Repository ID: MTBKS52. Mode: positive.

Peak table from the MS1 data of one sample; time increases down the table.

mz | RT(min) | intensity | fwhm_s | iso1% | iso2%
186.961 | 12.70 | 4.9e1 | 5 | - | -
142.990 | 12.70 | 2.2e1 | 8 | - | -
125.963 | 12.70 | 2.0e1 | 6 | - | -
471.245 | 12.72 | 3.3e1 | 6 | - | -
529.245 | 12.72 | 2.6e1 | 6 | - | -
489.257 | 12.73 | 4.8e1 | 11 | - | -
186.971 | 12.73 | 4.8e1 | 4 | - | -
489.266 | 12.73 | 3.8e1 | 4 | - | -
178.992 | 12.73 | 1.9e1 | 7 | - | -
137.966 | 12.73 | 1.9e1 | 13 | - | -
182.966 | 12.74 | 7.3e1 | 22 | - | -
158.961 | 12.75 | 6.2e1 | 4 | - | -
407.343 | 12.76 | 2.4e1 | 8 | - | -
110.016 | 12.77 | 3.6e1 | 8 | - | -
145.953 | 12.78 | 3.1e1 | 6 | - | -
113.015 | 12.78 | 3.0e1 | 46 | - | -
141.957 | 12.80 | 5.2e1 | 4 | - | -
473.347 | 12.81 | 7.7e1 | 7 | - | -
531.264 | 12.81 | 6.9e1 | 4 | - | -
471.253 | 12.81 | 3.9e1 | 4 | - | -
186.963 | 12.82 | 4.2e1 | 3 | - | -
565.211 | 12.82 | 2.8e1 | 13 | - | -
491.280 | 12.83 | 3.3e1 | 5 | - | -
363.314 | 12.83 | 2.7e1 | 4 | - | -
140.997 | 12.84 | 3.2e1 | 6 | - | -
338.274 | 12.84 | 5.5e1 | 7 | - | -
113.964 | 12.84 | 5.1e1 | 48 | - | -
223.992 | 12.84 | 3.7e1 | 14 | - | -
563.202 | 12.84 | 2.6e1 | 15 | - | -
407.335 | 12.84 | 2.4e1 | 8 | - | -
509.293 | 12.85 | 5.8e1 | 9 | - | -
430.322 | 12.85 | 3.3e1 | 18 | - | -
128.950 | 12.86 | 2.8e1 | 6 | - | -
509.285 | 12.87 | 5.1e1 | 8 | - | -
141.962 | 12.88 | 7.9e1 | 8 | - | -
143.959 | 12.88 | 6.0e1 | 7 | - | -
101.071 | 12.88 | 2.6e1 | 8 | - | -
531.270 | 12.89 | 6.2e1 | 14 | - | -
489.265 | 12.91 | 4.6e1 | 6 | - | -
386.298 | 12.91 | 2.5e1 | 17 | - | -
154.967 | 12.92 | 3.3e1 | 4 | - | -
532.282 | 12.92 | 2.7e1 | 5 | - | -
140.953 | 12.93 | 3.6e1 | 17 | - | -
363.309 | 12.93 | 3.2e1 | 6 | - | -
471.254 | 12.93 | 3.1e1 | 5 | - | -
130.968 | 12.93 | 2.0e1 | 9 | - | -
157.081 | 12.94 | 2.0e1 | 4 | - | -
158.962 | 12.95 | 5.3e1 | 17 | - | -
509.293 | 12.95 | 5.2e1 | 11 | - | -
195.988 | 12.95 | 1.9e1 | 4 | - | -
747.424 | 12.96 | 1.9e1 | 4 | - | -
385.295 | 12.97 | 8.7e1 | 16 | - | -
341.269 | 12.97 | 4.2e1 | 8 | - | -
137.967 | 12.99 | 2.0e1 | 7 | - | -
489.259 | 13.00 | 4.3e1 | 8 | - | -
693.450 | 13.01 | 2.8e1 | 4 | - | -
891.560 | 13.01 | 2.3e1 | 5 | - | -
335.260 | 13.01 | 5.0e1 | 5 | - | -
140.995 | 13.01 | 4.0e1 | 6 | - | -
128.954 | 13.01 | 2.6e1 | 10 | - | -
145.955 | 13.01 | 2.3e1 | 7 | - | -
491.287 | 13.03 | 2.8e1 | 5 | - | -
565.202 | 13.04 | 2.2e1 | 6 | - | -
429.317 | 13.05 | 4.0e1 | 9 | - | -
660.362 | 13.05 | 3.2e1 | 6 | - | -
466.216 | 13.06 | 6.9e1 | 11 | 30 | -
110.018 | 13.06 | 4.1e1 | 41 | - | -
875.525 | 13.06 | 2.8e1 | 8 | - | -
464.221 | 13.07 | 4.7e1 | 11 | - | -
464.715 | 13.07 | 2.7e1 | 4 | - | -
112.517 | 13.07 | 2.6e1 | 12 | - | -
575.403 | 13.07 | 2.1e1 | 6 | - | -
128.951 | 13.08 | 1.9e1 | 6 | - | -
659.366 | 13.09 | 8.1e1 | 11 | - | -
186.971 | 13.09 | 4.5e1 | 5 | - | -
466.719 | 13.09 | 3.9e1 | 9 | - | -
165.988 | 13.09 | 3.0e1 | 4 | - | -
184.986 | 13.10 | 7.1e1 | 15 | - | -
874.521 | 13.10 | 5.8e1 | 11 | - | -
693.464 | 13.10 | 4.6e1 | 6 | - | -
142.989 | 13.10 | 2.4e1 | 8 | - | -
143.962 | 13.11 | 6.2e1 | 12 | - | -
140.996 | 13.11 | 4.4e1 | 3 | - | -
457.240 | 13.11 | 2.9e1 | 4 | - | -
184.984 | 13.12 | 5.8e1 | 6 | - | -
926.436 | 13.12 | 4.5e1 | 5 | 84 | -
891.541 | 13.12 | 4.1e1 | 6 | - | -
927.424 | 13.12 | 2.7e1 | 6 | - | -
241.889 | 13.12 | 4.9e1 | 7 | - | -
143.959 | 13.16 | 5.4e1 | 9 | - | -
595.300 | 13.17 | 4.8e1 | 9 | - | -
463.301 | 13.17 | 2.1e1 | 5 | - | -
182.964 | 13.18 | 7.3e1 | 8 | - | -
141.960 | 13.18 | 6.0e1 | 3 | - | -
338.276 | 13.19 | 3.3e1 | 5 | - | -
491.173 | 13.19 | 2.8e1 | 6 | - | -
154.970 | 13.20 | 4.5e1 | 14 | - | -
241.883 | 13.20 | 3.9e1 | 3 | - | -
145.956 | 13.20 | 3.4e1 | 9 | - | -
263.235 | 13.21 | 2.6e1 | 2 | - | -
487.353 | 13.21 | 1.9e1 | 4 | - | -
223.987 | 13.22 | 3.6e1 | 9 | - | -
112.519 | 13.22 | 2.8e1 | 3 | - | -
712.465 | 13.22 | 2.5e1 | 4 | - | -
139.989 | 13.23 | 8.0e1 | 47 | - | -
491.165 | 13.23 | 3.1e1 | 12 | - | -
507.323 | 13.23 | 2.5e1 | 8 | - | -
182.967 | 13.24 | 5.9e1 | 3 | - | -
186.973 | 13.25 | 4.0e1 | 3 | - | -
113.014 | 13.25 | 3.6e1 | 7 | - | -
546.403 | 13.25 | 2.0e1 | 6 | - | -
435.254 | 13.26 | 4.1e1 | 11 | - | -
139.986 | 13.27 | 8.9e1 | 7 | - | -
128.952 | 13.27 | 2.4e1 | 18 | - | -
526.429 | 13.28 | 2.5e1 | 8 | - | -
241.887 | 13.28 | 4.3e1 | 3 | - | -
143.961 | 13.29 | 5.7e1 | 5 | - | -
165.986 | 13.29 | 3.6e1 | 22 | - | -
113.016 | 13.29 | 2.9e1 | 20 | - | -
154.972 | 13.30 | 4.8e1 | 3 | - | -
243.886 | 13.31 | 3.8e1 | 15 | - | -
144.985 | 13.31 | 2.0e1 | 7 | - | -
474.275 | 13.32 | 3.3e1 | 4 | - | -
417.240 | 13.33 | 5.4e1 | 15 | - | -
515.308 | 13.33 | 1.9e1 | 5 | - | -
182.965 | 13.34 | 6.1e1 | 7 | - | -
375.253 | 13.34 | 2.4e1 | 8 | - | -
270.098 | 13.34 | 2.8e1 | 5 | - | -
540.191 | 13.34 | 2.0e1 | 5 | - | -
531.267 | 13.35 | 8.1e1 | 3 | - | -
157.084 | 13.35 | 2.1e1 | 3 | - | -
779.453 | 13.36 | 6.1e1 | 10 | - | -
541.186 | 13.36 | 2.6e1 | 3 | - | -
138.980 | 13.36 | 2.4e1 | 3 | - | -
563.211 | 13.36 | 1.9e1 | 5 | - | -
749.436 | 13.37 | 3.1e1 | 7 | - | -
300.983 | 13.37 | 2.5e1 | 7 | - | -
539.187 | 13.38 | 6.8e1 | 5 | - | -
417.247 | 13.38 | 5.1e1 | 3 | - | -
492.281 | 13.39 | 4.7e1 | 7 | - | -
223.993 | 13.39 | 4.4e1 | 8 | - | -
141.956 | 13.39 | 4.2e1 | 4 | - | -
142.992 | 13.39 | 2.0e1 | 5 | - | -
532.281 | 13.40 | 3.1e1 | 6 | - | -
140.954 | 13.40 | 2.5e1 | 7 | - | -
125.970 | 13.40 | 1.9e1 | 4 | - | -
536.185 | 13.41 | 3.0e1 | 12 | - | -
435.255 | 13.41 | 2.8e1 | 3 | - | -
540.206 | 13.42 | 2.4e1 | 4 | - | -
487.358 | 13.43 | 5.2e1 | 12 | - | -
271.094 | 13.43 | 2.2e1 | 3 | - | -
101.072 | 13.43 | 2.2e1 | 24 | - | -
920.548 | 13.43 | 1.9e1 | 7 | - | -
925.511 | 13.44 | 3.2e1 | 11 | - | -
141.989 | 13.45 | 3.7e1 | 6 | - | -
312.262 | 13.45 | 8.0e1 | 10 | - | -
563.215 | 13.45 | 2.6e1 | 9 | - | -
304.977 | 13.45 | 1.9e1 | 8 | - | -
492.276 | 13.48 | 5.3e1 | 17 | - | -
991.564 | 13.48 | 2.1e1 | 9 | - | -
112.518 | 13.50 | 3.0e1 | 17 | - | -
506.255 | 13.50 | 4.6e1 | 12 | - | -
158.963 | 13.50 | 3.4e1 | 11 | - | -
145.955 | 13.50 | 3.0e1 | 8 | - | -
578.193 | 13.51 | 4.8e1 | 15 | - | -
537.189 | 13.51 | 4.4e1 | 6 | - | -
457.229 | 13.51 | 4.1e1 | 3 | - | -
243.890 | 13.51 | 3.3e1 | 4 | - | -
448.261 | 13.52 | 4.2e1 | 6 | - | -
115.966 | 13.52 | 2.9e1 | 17 | - | -
539.194 | 13.53 | 8.1e1 | 6 | - | -
101.072 | 13.53 | 2.1e1 | 9 | - | -
182.963 | 13.54 | 7.2e1 | 11 | - | -
110.019 | 13.54 | 3.3e1 | 16 | - | -
604.212 | 13.54 | 2.9e1 | 6 | - | -
186.972 | 13.55 | 3.9e1 | 4 | - | -
290.611 | 13.55 | 3.2e1 | 6 | - | -
616.430 | 13.56 | 1.9e1 | 5 | - | -
483.277 | 13.56 | 4.8e1 | 2 | - | -
541.196 | 13.56 | 4.4e1 | 11 | - | -
510.293 | 13.56 | 4.1e1 | 8 | - | -
112.515 | 13.56 | 2.7e1 | 9 | - | -
154.969 | 13.57 | 4.2e1 | 26 | - | -
141.956 | 13.57 | 3.8e1 | 6 | - | -
300.973 | 13.57 | 2.1e1 | 4 | - | -
492.286 | 13.58 | 5.2e1 | 3 | - | -
532.288 | 13.58 | 2.8e1 | 5 | - | -
312.265 | 13.59 | 8.2e1 | 9 | - | -
223.989 | 13.59 | 5.1e1 | 19 | - | -
531.264 | 13.60 | 8.4e1 | 7 | - | -
304.969 | 13.60 | 2.1e1 | 10 | - | -
157.085 | 13.60 | 2.0e1 | 16 | - | -
506.261 | 13.61 | 4.6e1 | 8 | - | -
529.389 | 13.61 | 3.6e1 | 7 | - | -
140.956 | 13.61 | 3.0e1 | 15 | - | -
141.988 | 13.61 | 2.5e1 | 5 | - | -
271.100 | 13.61 | 2.4e1 | 5 | - | -
457.228 | 13.61 | 4.2e1 | 8 | - | -
443.332 | 13.61 | 3.9e1 | 20 | - | -
565.207 | 13.61 | 2.7e1 | 3 | - | -
184.985 | 13.62 | 6.8e1 | 28 | - | -
466.268 | 13.62 | 3.6e1 | 2 | - | -
563.206 | 13.63 | 1.9e1 | 3 | - | -
312.259 | 13.64 | 8.6e1 | 10 | - | -
302.979 | 13.64 | 4.7e1 | 7 | - | -
243.888 | 13.64 | 3.9e1 | 3 | - | -
145.956 | 13.64 | 3.1e1 | 31 | - | -
270.097 | 13.65 | 4.0e1 | 16 | - | -
138.974 | 13.67 | 2.7e1 | 6 | - | -
101.069 | 13.67 | 2.5e1 | 7 | - | -
539.194 | 13.68 | 8.3e1 | 8 | - | -
158.963 | 13.68 | 3.2e1 | 3 | - | -
112.516 | 13.68 | 3.1e1 | 8 | - | -
435.247 | 13.68 | 2.7e1 | 12 | - | -
312.266 | 13.69 | 6.1e1 | 6 | - | -
578.192 | 13.69 | 3.8e1 | 4 | - | -
448.252 | 13.69 | 2.9e1 | 8 | - | -
113.015 | 13.70 | 3.2e1 | 25 | - | -
141.982 | 13.71 | 4.3e1 | 6 | - | -
304.980 | 13.71 | 2.2e1 | 4 | - | -
443.342 | 13.72 | 2.8e1 | 5 | - | -
277.215 | 13.72 | 2.0e1 | 8 | - | -
243.887 | 13.74 | 4.7e1 | 5 | - | -
457.233 | 13.75 | 6.0e1 | 22 | - | -
418.248 | 13.75 | 3.7e1 | 13 | - | -
541.203 | 13.76 | 2.3e1 | 4 | - | -
138.979 | 13.76 | 2.0e1 | 3 | - | -
482.328 | 13.77 | 2.0e1 | 5 | - | -
184.984 | 13.80 | 7.4e1 | 7 | - | -
115.964 | 13.80 | 3.0e1 | 10 | - | -
142.988 | 13.81 | 2.4e1 | 4 | - | -
263.236 | 13.82 | 4.4e1 | 9 | - | -
112.518 | 13.83 | 3.3e1 | 17 | - | -
186.981 | 13.83 | 3.2e1 | 3 | - | -
747.436 | 13.83 | 2.9e1 | 3 | - | -
165.985 | 13.83 | 2.7e1 | 4 | - | -
517.373 | 13.83 | 2.2e1 | 5 | - | -
125.968 | 13.83 | 1.9e1 | 7 | - | -
341.265 | 13.84 | 2.2e1 | 4 | - | -
184.988 | 13.86 | 7.1e1 | 4 | - | -
429.316 | 13.86 | 4.3e1 | 6 | - | -
110.018 | 13.86 | 3.4e1 | 34 | - | -
112.514 | 13.86 | 3.0e1 | 6 | - | -
443.344 | 13.86 | 2.6e1 | 5 | - | -
141.983 | 13.87 | 4.0e1 | 4 | - | -
113.014 | 13.87 | 3.8e1 | 23 | - | -
145.953 | 13.87 | 3.7e1 | 6 | - | -
100.508 | 13.89 | 7.9e1 | 21 | - | -
143.960 | 13.89 | 7.8e1 | 42 | - | -
337.276 | 13.89 | 6.2e1 | 4 | - | -
284.914 | 13.89 | 2.2e1 | 11 | - | -
140.995 | 13.89 | 4.9e1 | 55 | - | -
245.876 | 13.89 | 2.3e1 | 6 | - | -
435.254 | 13.90 | 2.6e1 | 5 | - | -
113.017 | 13.91 | 3.0e1 | 5 | - | -
158.964 | 13.92 | 3.2e1 | 4 | - | -
245.882 | 13.92 | 2.9e1 | 5 | - | -
139.988 | 13.94 | 9.1e1 | 48 | - | -
184.985 | 13.94 | 7.5e1 | 7 | - | -
223.989 | 13.94 | 5.6e1 | 40 | - | -
154.972 | 13.96 | 3.4e1 | 4 | - | -
115.968 | 13.96 | 3.0e1 | 2 | - | -
284.909 | 13.96 | 2.6e1 | 9 | - | -
186.981 | 13.97 | 3.8e1 | 4 | - | -
137.966 | 13.97 | 2.1e1 | 7 | - | -
111.520 | 13.98 | 6.3e1 | 145 | - | -
113.964 | 13.99 | 3.1e1 | 12 | - | -
531.382 | 13.99 | 2.1e1 | 6 | - | -
184.986 | 13.99 | 7.6e1 | 11 | - | -
417.237 | 13.99 | 6.5e1 | 4 | - | -
241.883 | 13.99 | 3.1e1 | 4 | - | -
142.990 | 13.99 | 2.3e1 | 11 | - | -
600.417 | 14.00 | 5.4e1 | 5 | - | -
487.366 | 14.00 | 2.1e1 | 2 | - | -
616.414 | 14.01 | 3.3e1 | 3 | - | -
541.193 | 14.02 | 6.7e1 | 5 | - | -
269.094 | 14.02 | 2.5e1 | 4 | - | -
165.989 | 14.03 | 2.5e1 | 12 | - | -
157.085 | 14.03 | 2.3e1 | 4 | - | -
502.233 | 14.04 | 3.0e1 | 3 | - | -
578.202 | 14.05 | 7.8e1 | 5 | - | -
599.410 | 14.06 | 3.2e1 | 3 | - | -
550.395 | 14.07 | 4.0e1 | 2 | - | -
355.283 | 14.07 | 2.8e1 | 7 | - | -
486.105 | 14.07 | 2.3e1 | 3 | - | -
541.183 | 14.08 | 9.0e1 | 7 | - | -
485.116 | 14.09 | 5.4e1 | 5 | - | -
536.188 | 14.09 | 4.8e1 | 8 | - | -
445.128 | 14.09 | 2.8e1 | 4 | - | -
271.096 | 14.10 | 7.9e1 | 8 | - | -
1021.448 | 14.10 | 5.9e1 | 5 | - | -
115.965 | 14.10 | 2.9e1 | 8 | - | -
241.885 | 14.10 | 2.3e1 | 4 | - | -
182.967 | 14.10 | 6.7e1 | 7 | - | -
966.550 | 14.10 | 6.1e1 | 4 | - | -
154.970 | 14.10 | 2.8e1 | 6 | - | -
1009.496 | 14.10 | 2.0e1 | 5 | - | -
337.274 | 14.11 | 5.9e1 | 12 | - | -
141.956 | 14.11 | 3.1e1 | 3 | - | -
550.390 | 14.11 | 2.5e1 | 3 | - | -
182.963 | 14.12 | 7.8e1 | 15 | - | -
139.987 | 14.12 | 6.8e1 | 14 | - | -
112.516 | 14.12 | 3.3e1 | 18 | - | -
542.186 | 14.13 | 3.9e1 | 7 | - | -
271.599 | 14.13 | 2.2e1 | 5 | - | -
492.458 | 14.13 | 2.0e1 | 9 | - | -
639.124 | 14.14 | 3.7e1 | 4 | - | -
113.011 | 14.14 | 2.9e1 | 5 | - | -
313.276 | 14.15 | 3.0e1 | 6 | - | -
312.263 | 14.16 | 8.3e1 | 11 | - | -
988.528 | 14.16 | 4.6e1 | 4 | - | -
947.526 | 14.16 | 4.1e1 | 6 | - | -
512.220 | 14.16 | 3.8e1 | 4 | 53 | -
503.218 | 14.16 | 2.6e1 | 12 | - | -
186.983 | 14.16 | 2.6e1 | 6 | - | -
1018.444 | 14.16 | 2.3e1 | 4 | - | -
280.238 | 14.16 | 9.4e1 | 4 | - | -
443.330 | 14.16 | 2.4e1 | 5 | - | -
1021.467 | 14.17 | 9.0e1 | 6 | 45 | -
417.246 | 14.17 | 4.8e1 | 9 | - | -
270.596 | 14.17 | 4.6e1 | 7 | - | -
917.524 | 14.17 | 2.7e1 | 9 | - | -
502.729 | 14.17 | 2.5e1 | 10 | - | -
290.612 | 14.18 | 6.0e1 | 3 | - | -
536.181 | 14.18 | 5.5e1 | 6 | - | -
579.197 | 14.18 | 4.9e1 | 12 | - | -
537.194 | 14.19 | 8.8e1 | 16 | - | -
270.599 | 14.19 | 5.9e1 | 10 | - | -
101.072 | 14.19 | 3.8e1 | 14 | - | -
466.447 | 14.19 | 2.6e1 | 9 | - | -
1019.468 | 14.20 | 4.5e1 | 10 | - | -
154.967 | 14.20 | 2.6e1 | 9 | - | -
641.129 | 14.20 | 2.1e1 | 6 | - | -
814.412 | 14.21 | 3.2e1 | 3 | - | -
332.146 | 14.21 | 2.5e1 | 5 | - | -
336.161 | 14.21 | 2.1e1 | 4 | - | -
749.419 | 14.21 | 5.4e1 | 6 | - | -
145.956 | 14.21 | 2.4e1 | 5 | - | -
626.831 | 14.22 | 7.0e1 | 3 | - | -
730.497 | 14.22 | 3.7e1 | 3 | - | -
694.471 | 14.22 | 3.5e1 | 3 | - | -
100.014 | 14.22 | 2.1e1 | 4 | - | -
478.450 | 14.22 | 2.0e1 | 5 | - | -
708.391 | 14.23 | 4.0e1 | 3 | - | -
385.693 | 14.23 | 3.5e1 | 6 | - | -
271.602 | 14.23 | 3.2e1 | 4 | - | -
989.511 | 14.23 | 2.7e1 | 8 | - | -
750.436 | 14.23 | 2.4e1 | 5 | - | -
743.507 | 14.24 | 8.9e1 | 8 | 42 | -
533.413 | 14.24 | 7.3e1 | 8 | - | -
757.526 | 14.24 | 7.1e1 | 7 | - | -
691.408 | 14.24 | 5.3e1 | 7 | - | -
140.995 | 14.25 | 4.3e1 | 7 | - | -
624.829 | 14.25 | 2.8e1 | 6 | - | -
241.883 | 14.25 | 2.4e1 | 5 | - | -
552.547 | 14.25 | 2.2e1 | 5 | - | -
1503.731 | 14.25 | 2.1e1 | 7 | - | -
1193.730 | 14.26 | 8.2e1 | 6 | 51 | -
1444.937 | 14.26 | 5.9e1 | 6 | - | -
639.128 | 14.26 | 3.1e1 | 3 | - | -
304.977 | 14.26 | 2.1e1 | 4 | - | -
667.377 | 14.27 | 8.2e1 | 8 | 49 | -
806.385 | 14.27 | 7.8e1 | 9 | 62 | -
693.459 | 14.27 | 7.4e1 | 9 | 53 | -
815.407 | 14.27 | 3.7e1 | 5 | - | -
384.692 | 14.27 | 6.9e1 | 7 | - | -
813.394 | 14.27 | 6.6e1 | 4 | - | -
1443.900 | 14.27 | 5.6e1 | 7 | - | -
1250.656 | 14.27 | 4.8e1 | 8 | 102 | 74
353.277 | 14.27 | 3.1e1 | 6 | - | -
653.284 | 14.27 | 2.2e1 | 5 | - | -
1216.730 | 14.27 | 2.1e1 | 5 | - | -
385.197 | 14.28 | 9.5e1 | 4 | - | -
987.524 | 14.28 | 9.5e1 | 10 | - | -
739.431 | 14.28 | 8.3e1 | 6 | 67 | -
417.239 | 14.28 | 3.7e1 | 11 | - | -
1215.699 | 14.28 | 3.1e1 | 4 | - | -
314.281 | 14.28 | 2.6e1 | 4 | - | -
896.446 | 14.28 | 2.4e1 | 4 | - | -
504.456 | 14.28 | 1.9e1 | 6 | - | -
182.966 | 14.29 | 6.3e1 | 6 | - | -
433.241 | 14.29 | 6.3e1 | 5 | - | -
1025.477 | 14.29 | 2.9e1 | 7 | - | -
1009.499 | 14.30 | 3.0e1 | 8 | - | -
271.594 | 14.31 | 2.4e1 | 4 | - | -
633.413 | 14.32 | 9.1e1 | 7 | 57 | -
617.414 | 14.32 | 8.9e1 | 9 | 41 | -
672.424 | 14.32 | 3.5e1 | 5 | - | -
521.234 | 14.32 | 1.9e1 | 5 | - | -
165.984 | 14.32 | 1.9e1 | 3 | - | -
599.408 | 14.32 | 9.0e1 | 6 | - | -
615.400 | 14.32 | 6.3e1 | 5 | - | -
501.224 | 14.32 | 2.0e1 | 7 | - | -
269.092 | 14.33 | 5.0e1 | 7 | - | -
484.278 | 14.33 | 3.1e1 | 7 | - | -
492.460 | 14.33 | 2.2e1 | 9 | - | -
737.436 | 14.33 | 2.0e1 | 4 | - | -
143.960 | 14.34 | 5.5e1 | 7 | - | -
580.219 | 14.34 | 4.5e1 | 7 | - | -
502.721 | 14.34 | 3.2e1 | 5 | - | -
